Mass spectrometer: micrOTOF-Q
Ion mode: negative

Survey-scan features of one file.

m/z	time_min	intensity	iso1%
514.892	9.06	3.1e2	-
377.154	9.07	4.7e2	-
446.906	9.07	4.1e2	-
304.909	9.07	2.9e2	-
450.885	9.08	1.8e2	-
582.891	9.09	1.7e2	-
279.156	9.10	2.1e2	-
257.175	9.10	5.6e2	-
843.172	9.11	2.0e2	-
288.938	9.12	3.2e2	-
372.901	9.13	1.9e2	-
446.900	9.13	2.8e2	-
206.973	9.14	5.1e2	-
248.079	9.14	4.4e2	-
114.990	9.14	3.0e2	-
520.911	9.14	3.2e2	-
304.915	9.15	5.8e2	-
344.936	9.15	2.4e2	-
158.978	9.16	3.0e2	-
440.889	9.16	1.7e2	-
428.897	9.17	1.7e2	-
208.961	9.17	2.6e2	-
146.962	9.17	2.2e2	-
344.932	9.17	1.7e2	-
294.956	9.18	2.6e2	-
555.090	9.18	3.8e2	-
475.196	9.18	2.6e2	-
248.581	9.18	1.9e2	-
582.879	9.19	2.2e2	-
452.921	9.20	4.8e2	-
279.193	9.20	2.9e2	-
842.159	9.20	2.6e2	-
206.972	9.22	4.2e2	-
288.938	9.22	3.6e2	-
235.929	9.22	3.3e2	-
514.904	9.22	2.3e2	-
841.155	9.23	5.2e2	-
459.205	9.23	2.8e2	-
295.136	9.24	4.5e2	-
239.131	9.24	2.8e2	-
226.968	9.25	4.1e2	-
518.867	9.25	2.3e2	-
842.172	9.25	2.8e2	60
195.133	9.27	2.2e2	-
615.156	9.28	1.7e2	-
384.932	9.29	5.3e2	-
452.927	9.29	3.4e2	-
294.953	9.30	2.0e2	-
520.909	9.31	2.8e2	-
130.967	9.31	4.8e2	-
158.979	9.31	3.6e2	-
248.081	9.32	5.2e2	-
309.211	9.32	2.0e2	-
226.967	9.33	4.7e2	-
446.902	9.33	4.2e2	-
514.890	9.33	3.0e2	-
249.961	9.34	2.1e2	-
114.987	9.35	1.7e2	-
240.914	9.36	1.9e2	-
206.971	9.37	5.8e2	-
235.925	9.37	2.2e2	-
440.887	9.37	2.2e2	-
841.151	9.38	8.1e2	53
287.081	9.39	5.8e2	-
355.066	9.39	4.6e2	-
225.108	9.39	4.1e2	-
423.055	9.40	1.9e2	-
491.042	9.41	2.8e2	-
304.909	9.42	2.4e2	-
294.951	9.42	2.4e2	-
384.933	9.43	7.2e2	-
295.141	9.43	2.7e2	-
276.951	9.43	2.6e2	-
130.966	9.43	2.8e2	-
226.964	9.45	4.4e2	-
843.161	9.45	2.1e2	-
304.913	9.46	4.1e2	-
249.962	9.47	2.0e2	-
295.136	9.48	2.2e2	-
256.957	9.50	1.8e2	-
843.171	9.50	1.7e2	-
304.918	9.52	4.6e2	-
180.973	9.52	6.4e2	-
514.894	9.52	2.6e2	-
601.327	9.52	1.7e2	-
226.965	9.54	4.7e2	-
292.927	9.55	2.3e2	-
452.924	9.55	4.7e2	-
475.196	9.56	2.1e2	-
226.962	9.56	2.8e2	-
288.935	9.57	3.6e2	-
362.941	9.58	2.3e2	-
276.950	9.59	1.8e2	-
531.283	9.59	5.3e2	-
116.929	9.59	2.1e2	-
508.873	9.59	1.7e2	-
256.952	9.60	2.7e2	-
695.360	9.60	3.0e2	-
514.902	9.61	2.5e2	-
384.936	9.62	5.6e2	-
